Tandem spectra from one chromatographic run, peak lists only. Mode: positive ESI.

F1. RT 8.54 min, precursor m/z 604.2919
509.3140	1150
508.3109	4426
507.3091	10000
489.2931	1097
349.2638	1046
295.2099	1046
277.2194	1132
183.1101	1115
182.1188	1132
142.9290	2979
140.0544	1150
125.0744	1132
123.1210	1167
105.0595	1063

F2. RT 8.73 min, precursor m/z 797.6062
609.2454	1689
581.4133	1461
471.3450	1461
450.6670	1506
345.2227	1370
343.1427	1416
211.9676	1438
191.1027	3127
184.0648	10000
178.8181	1370
167.0348	1506
147.1076	1416
145.0939	1461
137.1267	1781

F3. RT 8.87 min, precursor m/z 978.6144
637.4860	1713
529.2516	2489
504.6801	1506
384.7199	1598
359.2526	2534
336.2576	4521
335.2550	10000
201.1578	2603
163.1398	1713
163.0503	2808
162.0928	1553
135.1112	1666
127.0411	1553
123.1235	1576

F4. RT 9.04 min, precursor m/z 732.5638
611.1316	908
578.5087	1039
577.5198	2737
501.3529	1237
465.8749	1027
415.8219	1342
413.2644	1763
405.3673	2355
362.8207	1210
357.8683	1407
354.9137	1000
256.8190	1395
185.0701	1329
184.0647	10000

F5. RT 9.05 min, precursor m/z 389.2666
389.2673	10000
289.1335	234
233.0775	282
206.0497	446
205.0416	784
194.0446	332
193.0432	369
192.0595	205
192.0337	821
150.0176	359
149.0140	1057
139.0844	207
122.0183	194
121.0187	494

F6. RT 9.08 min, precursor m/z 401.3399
285.0959	824
243.0373	897
191.1001	1127
177.0828	3018
175.0709	1067
163.0657	1552
161.0918	921
149.0525	861
137.0507	10000
135.0948	897
123.0329	921
121.0518	1697
109.0916	836
83.0670	921

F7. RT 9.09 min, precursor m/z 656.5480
656.5466	10000
534.4733	1338
533.5211	1497
446.3461	1406
405.8342	1315
386.2415	1247
316.3489	1338
301.9529	1338
276.2176	1383
215.1398	1270
211.0424	1428
199.0675	1270
177.0969	1293
173.0781	1202

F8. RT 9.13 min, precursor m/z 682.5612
682.5630	10000
556.9633	1210
553.2913	829
496.3687	816
377.0582	869
338.3401	869
306.8614	934
236.1730	829
233.1035	842
219.0948	869
197.1235	816
188.9811	816
95.0383	908
89.0478	829

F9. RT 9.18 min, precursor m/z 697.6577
540.1733	773
521.2563	797
509.0250	751
417.2546	648
362.3296	1217
361.3281	2708
361.1061	660
360.3211	10000
359.1407	740
358.1619	899
351.2433	706
303.1216	967
302.9832	807
216.1850	773

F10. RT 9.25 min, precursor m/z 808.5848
747.5067	975
539.0969	928
474.6518	1006
455.2866	912
416.7346	1100
386.9017	975
311.1445	991
249.1588	1085
185.0706	2029
184.0663	10000
124.9877	1038
116.0452	1085
104.8762	1337
100.9974	975

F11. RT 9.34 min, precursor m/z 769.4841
769.4820	10000
615.5233	1492
519.2903	1804
453.7948	1537
446.6678	1448
430.6958	1915
376.7212	1893
348.2243	1515
256.8172	1448
212.0890	1448
187.0696	1448
185.0548	1515
184.0645	4031
80.9335	1693

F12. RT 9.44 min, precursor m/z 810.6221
810.6201	4504
808.5948	1746
611.4186	1428
517.3569	1270
516.6564	1528
370.7541	1250
365.0993	1786
335.2645	1310
217.1101	1310
197.0779	1508
185.0695	1370
184.0670	10000
134.0964	1389
81.0554	1488

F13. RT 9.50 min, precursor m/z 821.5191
821.5157	10000
819.5886	992
760.5600	598
520.2893	545
519.2961	1924
443.2292	523
361.2638	704
337.2704	637
336.2576	1212
335.2568	1212
203.1671	553
192.1038	894
184.0670	742
102.9451	515

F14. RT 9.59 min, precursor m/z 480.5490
480.5463	10000
337.1057	3259
292.1103	1962
256.2560	4082
242.8546	1993
193.1713	2057
193.1133	2057
189.1556	1962
164.1212	1993
159.1074	2152
139.0704	2279
137.0477	2089
121.0585	2025
77.0254	2405

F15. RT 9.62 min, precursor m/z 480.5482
480.5470	10000
385.3385	1315
301.2039	1238
260.2115	1450
256.2596	3384
242.2892	1315
228.2225	1373
199.1013	1199
189.1174	1470
184.8804	1625
177.0917	1489
171.1107	1470
155.1648	1277
137.0506	3057

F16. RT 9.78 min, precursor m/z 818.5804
639.4965	1801
601.2944	1370
521.3240	1558
359.2593	1388
338.2784	3096
337.2690	10000
335.2526	1482
285.2585	1426
285.2167	3621
267.2044	1876
201.1654	2120
173.1285	1370
95.0718	2457
71.9889	1482

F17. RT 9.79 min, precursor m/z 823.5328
823.5359	10000
821.6094	2617
543.3035	1140
522.3145	775
521.3113	2124
339.2755	1158
338.2745	2106
337.2679	1851
276.2629	894
267.2132	739
187.1568	802
163.1421	748
147.1075	1431
85.0521	793

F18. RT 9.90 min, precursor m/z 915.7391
693.5436	1177
582.0168	1278
578.3060	1217
547.2369	1237
496.2564	1420
483.1433	1217
471.3763	1765
470.3672	2537
469.3608	10000
426.1369	1237
356.7447	1257
331.1197	1257
190.0039	1156
178.0001	1278

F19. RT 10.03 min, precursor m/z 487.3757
487.3728	5464
485.3665	771
399.8023	751
285.1299	698
264.8272	602
222.0773	1976
221.0726	10000
216.1006	645
195.0632	634
190.0482	592
186.0571	592
183.0540	666
151.9942	687
82.9331	645

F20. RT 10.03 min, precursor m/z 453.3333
453.3319	941
436.3671	721
343.1467	897
300.8076	779
279.1132	676
188.0325	2045
187.0292	10000
184.8809	735
171.0776	676
170.8853	912
168.0257	706
167.0967	794
111.0399	1191
86.0840	809

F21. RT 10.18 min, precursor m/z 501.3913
501.3884	10000
499.3613	707
457.4017	707
457.2826	684
432.9556	684
414.1823	623
331.1959	792
330.0970	695
183.0537	707
165.9164	767
157.0761	792
140.0662	731
134.9585	635
124.0794	863

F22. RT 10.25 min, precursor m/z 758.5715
546.6088	2380
494.6534	2620
490.6505	5088
488.6585	3582
485.6904	2292
434.6891	3887
432.7009	5107
430.6935	3777
374.7360	2096
372.7327	1791
305.8622	1725
258.8143	1877
254.8209	1987
184.0654	10000

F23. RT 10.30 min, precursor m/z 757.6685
546.6248	2522
544.6250	2045
492.6520	4585
490.6521	10000
488.6526	5396
486.6641	1713
436.6826	2800
432.6920	2522
430.6946	2671
376.7288	1676
374.7271	3425
370.7403	2450
256.8214	3149
184.0672	4402

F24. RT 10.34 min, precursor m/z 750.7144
488.6570	2196
485.6981	3057
483.7014	1890
482.7405	2151
434.6899	3948
432.6937	6699
430.6961	10000
429.7379	2443
428.7011	3687
427.7388	4102
425.7480	2903
376.7270	2720
374.7331	8110
372.7345	7544

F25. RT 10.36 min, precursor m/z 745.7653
481.7097	2683
430.6916	3059
428.7013	4070
427.7411	3271
425.7441	3835
376.7331	2329
374.7349	5391
372.7394	10000
371.7747	2566
370.7434	4775
369.7774	7695
367.7781	2847
366.8181	2047
256.8175	2283

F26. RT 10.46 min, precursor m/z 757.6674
546.6111	4751
544.6094	4502
492.6506	6631
488.6539	9585
485.6961	2957
436.6886	3206
434.6897	7295
432.6907	10000
430.6927	5332
372.7409	2983
316.7715	3315
256.8174	4309
254.8170	2817
184.0648	7461

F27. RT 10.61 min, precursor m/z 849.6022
849.5979	10000
722.4454	2052
548.6139	2139
530.6138	2485
477.7367	2196
432.6938	2976
430.6931	2891
428.6996	2196
166.1163	2312
146.0435	2081
105.0597	2225
104.0311	1936
96.0740	1936
83.0707	1908

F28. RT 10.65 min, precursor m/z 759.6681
550.6122	1975
548.6125	3601
546.6115	3396
492.6513	8296
490.6522	10000
488.6538	3318
434.6869	1975
432.6938	3049
430.6921	2922
428.6957	2180
374.7332	3491
258.8078	2622
256.8145	3333
254.8206	1912

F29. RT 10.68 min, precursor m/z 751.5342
751.5340	10000
490.6505	2310
488.6575	2729
486.6588	2423
434.6878	4866
432.6929	8740
430.6979	9849
429.7375	2900
428.6973	3435
427.7368	3684
376.7289	3816
374.7328	7651
372.7380	4905
254.8180	3301

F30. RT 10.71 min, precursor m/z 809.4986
753.5396	1799
752.5389	4148
751.6129	1421
751.5360	10000
633.1901	1212
546.8223	1591
456.6949	1193
405.2723	1099
345.9861	1136
267.0849	1288
246.0824	1307
184.0637	1383
164.0407	1080
116.0182	1174

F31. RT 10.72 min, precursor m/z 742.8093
549.4916	5195
476.7514	2705
473.7865	2791
425.7425	3132
423.7458	3325
374.7365	2705
372.7382	2854
370.7427	4978
369.7853	3198
368.8262	2424
367.7816	4871
339.2878	6650
312.7849	2468
285.2385	10000

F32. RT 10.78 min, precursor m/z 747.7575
432.6948	3015
430.6958	10000
429.7372	2300
428.6978	5264
427.7384	4463
425.7374	4736
424.7956	3118
376.7305	2368
374.7356	6475
372.7369	5215
371.7764	2454
370.7400	3323
367.7840	2180
314.7744	2368

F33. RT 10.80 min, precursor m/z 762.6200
606.5652	2698
604.5718	3464
602.5801	2173
601.6122	2434
550.6083	3894
548.6105	10000
546.6147	4346
545.6543	1479
544.6171	2698
489.7296	1349
488.6581	2659
316.7774	1704
254.8200	1835
177.0787	1311

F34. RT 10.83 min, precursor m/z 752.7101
488.6570	6504
486.6562	5098
483.7042	2109
436.6890	3269
434.6864	3621
432.6928	9141
431.7305	2162
430.6946	10000
429.7393	2355
428.6964	4182
374.7354	3127
372.7345	2708
256.8163	3391
254.8173	4341

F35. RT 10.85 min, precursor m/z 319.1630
319.1639	10000
303.1519	1428
278.1341	1884
237.1058	2900
216.1201	1407
213.1086	2142
212.0943	1255
198.0717	1559
183.0909	1277
181.0844	1277
118.0561	1212
96.0464	1234
89.9935	1515
82.9304	1385

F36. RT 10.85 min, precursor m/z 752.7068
490.6505	2014
488.6526	5176
487.6936	1837
486.6581	3091
485.6944	3003
434.6865	5405
432.6914	10000
430.6921	6909
429.7283	1837
428.7017	3445
427.7365	3040
376.7320	1908
372.7360	2085
256.8141	1731

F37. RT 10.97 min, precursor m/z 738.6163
738.6143	7852
418.7879	2388
370.7396	3611
367.8347	2268
367.7762	8091
365.7805	10000
364.8202	5195
362.8222	7373
357.8665	2268
314.7733	4597
312.7721	4419
258.8140	2598
254.8178	4568
183.1143	2418

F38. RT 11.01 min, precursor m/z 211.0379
198.0816	1312
185.1064	1675
155.0509	1335
151.0584	2354
150.0565	10000
146.0718	2421
144.0565	1267
138.0945	1267
137.0988	1493
135.0464	1381
132.0780	1289
121.0640	1426
106.0585	1357
81.0392	1335

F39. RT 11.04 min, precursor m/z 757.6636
548.6100	4019
546.6119	4370
490.6505	9009
489.7001	3928
488.6523	10000
486.6606	3862
436.6880	4304
434.6913	5010
432.6931	5186
430.6982	6489
372.7425	3025
256.8176	7593
254.8197	3069
184.0650	4370

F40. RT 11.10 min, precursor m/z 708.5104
664.4570	3970
663.4554	7832
609.3996	1508
608.3917	2776
607.3861	8491
553.3253	1783
552.3277	2445
551.3304	10000
496.2728	2812
495.2645	7241
369.7729	1434
314.7772	1323
103.9944	1360
80.9317	1434

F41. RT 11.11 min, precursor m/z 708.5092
666.4493	1565
664.4565	3176
663.4525	7798
609.4041	1398
608.3884	4529
607.3881	10000
553.3216	1991
552.3264	3784
551.3267	6821
497.2690	1322
496.2681	3040
495.2644	3267
256.8173	1505
198.8541	1489

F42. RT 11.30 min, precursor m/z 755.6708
546.6204	5693
492.6506	2561
490.6546	5605
488.6543	10000
487.6896	2751
486.6562	3201
485.6960	1833
434.6935	4568
432.6924	5918
430.6974	3286
376.7268	1816
254.8227	1990
196.8588	2908
184.0698	2612

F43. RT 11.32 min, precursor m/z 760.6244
550.6063	3252
548.6104	6284
546.6136	6572
544.6149	3010
494.6501	7847
490.6527	10000
489.6856	2219
434.6905	4614
432.6912	6108
430.6954	6353
374.7299	2988
372.7364	5537
256.8167	2197
198.8583	2241

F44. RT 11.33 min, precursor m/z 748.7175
483.7006	3840
432.6945	3242
430.6963	10000
429.7374	2883
428.7003	4436
427.7384	5493
425.7416	3191
376.7313	3789
374.7323	7988
372.7374	7866
370.7316	1860
314.7790	1860
256.8137	2372
254.8161	1895

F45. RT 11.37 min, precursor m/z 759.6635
550.6097	3506
548.6095	8335
546.6136	5439
544.6165	4656
490.6548	10000
488.6603	4866
436.6888	2834
432.6909	6646
430.6920	4578
374.7352	2222
372.7361	2203
256.8143	2164
254.8216	3083
184.0665	2299

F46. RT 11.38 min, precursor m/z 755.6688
548.6083	1642
546.6218	2627
490.6526	9946
488.6548	10000
486.6552	3870
485.6983	2098
434.6900	6387
432.6921	5254
430.7000	4343
428.7012	2354
374.7383	2227
372.7367	2300
256.8174	1533
254.8185	2864

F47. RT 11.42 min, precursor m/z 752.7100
488.6538	2708
487.6974	2019
486.6591	3669
485.6972	2981
483.6973	2500
434.6888	2900
432.6899	6475
430.6961	10000
428.7014	1715
374.7306	1571
372.7382	2932
258.8116	1603
256.8159	1827
254.8126	1859

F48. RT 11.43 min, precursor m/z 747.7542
486.6627	2284
483.6956	4011
478.7426	3328
432.6902	2788
430.6941	5142
429.7359	2249
428.7018	3472
427.7405	2410
425.7431	3311
376.7326	2302
374.7351	5757
372.7378	10000
371.7785	2681
369.7777	2321

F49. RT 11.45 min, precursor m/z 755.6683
546.6165	2321
541.6427	1792
490.6524	10000
488.6530	6885
436.6872	1807
434.6917	2791
432.6921	7051
430.6961	3745
428.6959	2041
374.7325	2231
372.7377	2438
254.8192	3171
198.8557	1924
80.9372	1763

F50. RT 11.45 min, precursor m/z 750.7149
488.6563	2600
486.6532	3779
485.7055	2126
483.6951	2197
432.6913	10000
430.6954	8154
428.6988	5503
427.7321	3235
425.7419	1459
374.7351	5063
372.7379	2231
370.7357	1968
256.8119	2355
254.8178	1652

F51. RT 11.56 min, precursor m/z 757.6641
548.6089	2654
546.6161	4478
544.6132	4880
490.6522	9409
488.6544	10000
486.6630	3860
434.6932	4961
432.6914	5845
430.6948	6274
376.7252	3325
374.7342	3645
372.7313	3137
256.8153	4316
184.0677	3618

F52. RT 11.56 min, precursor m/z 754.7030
544.6188	2305
492.6515	2637
490.6509	6211
488.6530	6270
487.6973	2422
486.6541	4590
434.6880	8301
432.6931	10000
430.6963	4082
428.6972	6035
372.7357	3691
256.8143	3223
254.8189	3691
196.8599	1973

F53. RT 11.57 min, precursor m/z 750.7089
488.6547	3882
486.6569	2825
483.6973	3618
434.6787	3210
432.6919	4858
430.6943	10000
429.7332	3638
428.6935	5732
427.7339	4268
374.7365	5264
372.7336	6279
370.7365	2581
312.7801	2256
258.8154	2317

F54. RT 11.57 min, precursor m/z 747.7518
533.7457	2852
485.6946	2236
432.6911	2961
430.6950	7217
428.6960	3027
427.7338	4517
425.7378	5854
423.7386	4429
374.7318	10000
373.7654	2654
372.7344	7695
371.7770	2742
370.7384	3596
314.7718	2786

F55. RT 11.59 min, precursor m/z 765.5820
606.5706	5649
552.6075	6338
550.6099	8438
548.6064	4961
546.6174	4314
488.6550	4885
434.6931	5991
432.6886	5649
430.6912	8628
428.6947	5991
376.7321	5688
372.7372	5918
256.8170	10000
254.8188	5879

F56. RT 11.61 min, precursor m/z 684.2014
496.2647	1956
430.0847	3494
429.0854	5186
360.0225	3384
359.0254	10000
357.0659	2549
356.0637	3582
355.0680	9053
299.0577	4680
285.0111	2351
239.0923	3560
225.0369	2527
167.0458	2043
149.0333	2812

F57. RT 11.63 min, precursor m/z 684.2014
431.0858	2345
429.0856	7524
400.9737	2500
361.0275	3054
360.0268	4868
359.0264	10000
357.0645	4004
356.0675	5884
355.0651	6528
299.0604	2788
254.8161	3784
240.0890	3142
239.0904	6968
225.0370	4536

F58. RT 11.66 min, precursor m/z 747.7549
483.6945	2734
432.6934	4688
430.6983	10000
429.7270	2317
428.6988	5664
427.7411	4321
425.7437	2317
376.7290	2091
374.7338	7388
372.7383	6777
371.7740	1498
370.7361	4790
369.7798	2439
254.8161	2717

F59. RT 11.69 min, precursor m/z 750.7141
490.6559	1838
488.6577	4294
486.6536	2883
482.7284	1807
434.6868	2313
432.6936	6860
430.6956	10000
428.6985	4072
427.7374	1854
424.7764	1886
376.7298	4216
374.7355	3867
372.7312	3691
370.7370	1823

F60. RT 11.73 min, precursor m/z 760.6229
550.6071	6650
548.6104	8022
546.6118	8496
544.6216	6201
490.6508	8892
488.6551	8179
434.6911	4697
432.6900	8076
430.6942	10000
372.7356	9155
370.7401	4458
256.8167	9683
254.8178	7808
184.0628	4407

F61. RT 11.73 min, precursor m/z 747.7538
483.6974	3474
480.7474	3972
478.7522	3240
432.6883	3640
430.6954	10000
429.7303	2742
428.7007	7256
427.7363	3474
425.7403	4255
374.7304	5674
372.7368	8726
371.7775	3357
314.7803	4185
256.8166	2576

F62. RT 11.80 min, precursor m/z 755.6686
546.6133	2335
544.6226	1750
540.7032	1414
488.6535	10000
486.6570	2465
485.6971	1725
436.6850	1647
434.6866	3723
432.6948	5332
430.6948	1971
428.6960	1997
370.7328	2062
258.8098	1335
256.8165	1362

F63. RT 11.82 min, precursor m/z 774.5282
564.5833	2915
548.6173	4119
546.6046	3530
492.6501	5347
434.6915	3582
432.6982	4246
430.6952	4092
376.7260	3657
374.7339	5396
372.7375	10000
370.7367	6011
314.7759	3914
258.8141	4707
256.8161	9004

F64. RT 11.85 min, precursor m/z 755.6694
546.6138	5161
492.6516	4924
488.6544	6953
486.6531	3325
436.6878	2964
434.6872	6182
432.6897	8657
430.6971	10000
428.6995	4756
372.7391	3284
314.7712	2729
258.8130	3477
256.8174	2473
184.0638	2345

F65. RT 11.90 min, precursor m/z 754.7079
544.6227	1766
490.6560	7266
488.6549	10000
486.6615	3828
485.6992	2119
434.6860	4795
432.6928	8828
430.6937	2639
376.7259	1821
374.7361	2566
372.7377	2566
314.7778	2527
256.8176	2454
254.8162	4014

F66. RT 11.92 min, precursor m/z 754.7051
490.6520	7183
488.6510	10000
487.6870	1796
486.6552	3591
485.6978	2325
436.6852	2003
434.6908	6445
432.6920	7295
430.6937	6826
428.7003	3479
372.7343	2457
316.7711	1833
256.8156	2325
254.8183	2666

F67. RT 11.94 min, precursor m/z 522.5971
522.5965	10000
520.5308	463
507.6048	429
439.1911	408
363.2894	380
270.3134	450
256.8172	595
233.0182	864
231.0801	470
214.1062	387
190.1194	394
165.0037	422
147.0064	505
103.9994	567

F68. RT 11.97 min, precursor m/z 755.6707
546.6092	4590
544.6179	2561
488.6544	10000
487.6987	2849
486.6591	2479
485.6993	2686
434.6898	5718
432.6921	8013
430.6945	6270
428.6983	2808
372.7389	2274
370.7383	3054
314.7769	2192
254.8196	2418

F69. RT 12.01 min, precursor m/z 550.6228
550.6266	10000
361.1891	1024
296.3245	933
282.2834	1101
261.1338	1055
258.8133	1437
256.8138	1086
256.2596	1024
254.8242	1605
228.9241	1071
217.0363	1024
171.0149	948
147.0038	917
80.9335	917

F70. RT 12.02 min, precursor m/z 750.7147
488.6545	2900
486.6593	3740
485.6967	2500
480.7456	1825
432.6950	6626
430.6952	10000
429.7338	2537
428.6948	2610
378.7304	2390
376.7303	3357
374.7296	3704
372.7372	2043
370.7379	2208
258.8109	2830

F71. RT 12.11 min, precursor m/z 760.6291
604.5706	2698
550.6081	7715
548.6127	10000
546.6161	6050
545.6570	2285
544.6193	1967
543.6534	2266
541.6582	2698
490.6531	8223
488.6561	2771
430.6896	1479
378.7282	1442
258.8156	1554
256.8127	2285

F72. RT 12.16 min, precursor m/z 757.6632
548.6097	2654
546.6077	5269
544.6173	2654
490.6550	10000
488.6563	6846
487.6931	2922
486.6618	2230
434.6880	3750
432.6885	4172
430.6931	3057
428.6957	2443
372.7406	3691
254.8165	2500
184.0661	3000

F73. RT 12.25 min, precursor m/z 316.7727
288.2129	7178
278.1275	7295
256.9510	7529
256.1131	9414
232.1268	6587
213.1097	7178
207.1275	8115
204.0860	7998
200.1181	6118
198.8554	6470
139.0658	7412
138.8971	10000
133.0692	6001
82.9305	8823

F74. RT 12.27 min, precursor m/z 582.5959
579.4842	1925
538.5333	1758
537.5355	1422
432.7049	1234
407.2946	1422
300.3087	2615
299.3033	4937
283.2813	3452
282.2742	10000
281.2904	3850
211.0431	1213
198.8551	1589
183.8164	1401
99.1067	1213

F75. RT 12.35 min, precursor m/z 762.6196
759.5482	2008
606.5680	2322
604.5699	6445
603.5991	2218
599.6281	2175
550.6021	8408
548.6124	10000
547.6523	1882
546.6107	6172
490.6521	2637
488.6536	2448
486.6544	2134
256.8135	2385
198.8511	2385

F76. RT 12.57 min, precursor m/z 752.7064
490.6525	3625
488.6565	5869
486.6573	3779
484.7299	2417
483.6981	2197
434.6848	3274
432.6921	6968
431.7299	2461
430.6946	10000
428.6985	5186
376.7284	3032
374.7316	3384
372.7342	2791
196.8574	2439

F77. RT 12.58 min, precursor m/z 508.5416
508.5416	10000
346.8268	826
313.3255	1254
283.2523	885
283.1656	914
269.2475	856
267.0469	811
265.8496	914
256.2572	3511
232.1019	870
198.8579	914
151.0003	885
138.8943	914
111.1087	885

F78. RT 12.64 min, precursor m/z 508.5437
508.5434	10000
504.6562	427
341.3657	373
295.0867	397
284.2907	650
283.8416	397
256.2582	1288
232.0627	409
223.0962	361
196.8555	698
151.1347	361
144.0657	361
140.8931	493
103.9963	385

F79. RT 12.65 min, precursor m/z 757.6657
548.6096	2454
546.6124	6284
544.6174	2944
492.6511	3342
490.6532	10000
488.6514	6143
436.6857	5586
434.6935	3154
432.6897	3738
430.6939	2734
428.7002	3342
372.7310	3342
256.8155	3389
254.8145	3457

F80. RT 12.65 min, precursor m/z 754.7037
711.3789	6343
710.3881	4207
544.6116	2930
490.6524	9053
488.6540	10000
486.6534	3767
434.6890	3723
432.6891	5527
430.6944	5088
428.6956	5859
374.7293	2622
370.7364	3083
256.8144	2996
254.8188	3479

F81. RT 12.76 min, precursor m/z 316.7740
315.2517	5962
256.1168	7500
255.1355	5771
244.0901	6729
203.0939	5771
170.0396	5386
165.1038	6060
140.8974	6636
138.8969	10000
107.0490	6348
103.9970	6440
97.0492	5386
82.9334	6636
80.9347	7212

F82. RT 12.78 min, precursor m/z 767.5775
608.5792	3359
606.5621	4863
552.6127	3057
550.6098	3057
548.6092	3333
492.6579	4536
490.6553	6367
488.6563	5337
432.6968	5591
430.6961	4788
372.7352	6289
370.7391	4060
256.8166	10000
254.8203	5913

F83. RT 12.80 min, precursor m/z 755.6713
544.6237	3213
492.6502	3003
490.6501	5742
488.6545	7241
486.6633	4067
483.6953	2015
434.6867	4885
432.6943	10000
430.6989	4773
376.7273	2415
372.7343	3252
299.0586	2585
198.8566	3003
149.0366	2129

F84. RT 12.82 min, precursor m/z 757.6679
548.6104	2390
546.6142	3872
544.6208	2148
490.6514	10000
488.6552	5674
432.6916	3706
430.6939	2057
429.0803	2482
299.0583	4114
281.0475	1952
258.8148	2466
256.8146	3025
254.8169	1907
184.0658	1770

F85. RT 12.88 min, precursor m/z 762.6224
550.6031	10000
548.6138	8296
546.6133	7134
488.6531	4321
486.6546	2766
434.6900	2494
432.6913	5210
430.6951	4592
428.6971	3433
372.7365	4592
318.7686	2321
256.8131	5283
198.8585	2419
196.8600	2839

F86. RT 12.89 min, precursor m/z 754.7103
544.6132	1820
488.6563	10000
486.6599	1636
485.6924	2371
434.6913	5244
432.6922	8564
430.6917	7998
428.7017	2708
376.7314	3027
374.7323	3164
372.7408	5352
316.7749	1621
314.7870	1835
254.8203	3623

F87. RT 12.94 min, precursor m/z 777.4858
550.5963	4075
548.6050	4814
434.6904	3396
432.6873	6978
430.6955	3735
428.7007	3333
374.7289	2747
372.7351	4661
370.7404	2993
316.7740	2625
312.7764	5156
258.8118	5400
256.8155	10000
198.8556	3579

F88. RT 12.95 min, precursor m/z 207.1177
194.0892	1685
180.1013	1440
163.0986	1793
150.0953	1576
150.0563	10000
149.0751	2771
148.0806	1957
133.0527	1414
131.0550	1740
125.0853	1494
124.0735	1494
109.0270	2445
107.0485	1494
91.0605	1549

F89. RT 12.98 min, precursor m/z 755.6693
548.6143	2756
544.6104	5420
490.6505	6768
488.7136	2209
488.6526	10000
487.6938	3167
486.6587	6743
485.6919	3962
434.6853	4099
432.6941	7632
430.6966	3372
372.7424	2939
256.8176	2460
254.8203	2871

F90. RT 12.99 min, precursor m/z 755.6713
546.6238	2251
490.6525	8237
488.6552	7051
486.6578	2251
485.6981	2739
483.7068	2314
434.6917	3928
432.6905	10000
430.6970	3821
372.7352	3015
370.7400	2399
258.8148	3101
256.8150	6177
254.8178	3120

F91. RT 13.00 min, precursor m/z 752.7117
490.6501	3679
488.6560	6279
486.6639	2947
485.6917	2255
483.6991	1965
434.6894	3218
432.6924	7070
431.7393	1965
430.6960	10000
428.7000	2986
376.7297	3237
374.7375	3564
372.7321	2332
256.8217	2485

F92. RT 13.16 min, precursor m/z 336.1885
336.1895	10000
320.1674	4197
297.1520	3025
296.1447	8979
255.1226	4907
254.1362	3796
237.1095	2808
214.0902	3333
213.1046	2871
172.0756	3025
150.0535	2284
149.0592	2438
124.0777	4875
67.9361	2625

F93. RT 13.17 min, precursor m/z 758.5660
758.5634	1398
574.6860	695
571.4695	974
556.9312	608
420.8843	1080
394.7877	637
335.2457	916
309.8893	656
232.8955	675
226.9413	1659
216.9156	1003
184.0661	10000
158.9543	1273
127.9045	608

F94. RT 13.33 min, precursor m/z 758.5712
663.4727	2094
632.5165	1715
523.6876	1366
476.7163	2151
453.7362	1425
409.8410	1744
381.7582	1890
328.8092	1425
252.7935	1366
216.9165	1483
185.0794	1309
184.0659	10000
156.8683	2094
66.0826	1570

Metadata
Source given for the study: Porites
MS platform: maXis
Study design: Metabolomics of coral and algal interface samples, with Porites coral listed as the organism. Blanks and pooled QC runs are included.
Method: maXis QTOF
Study: Coral Interface Metabolomics
Accession: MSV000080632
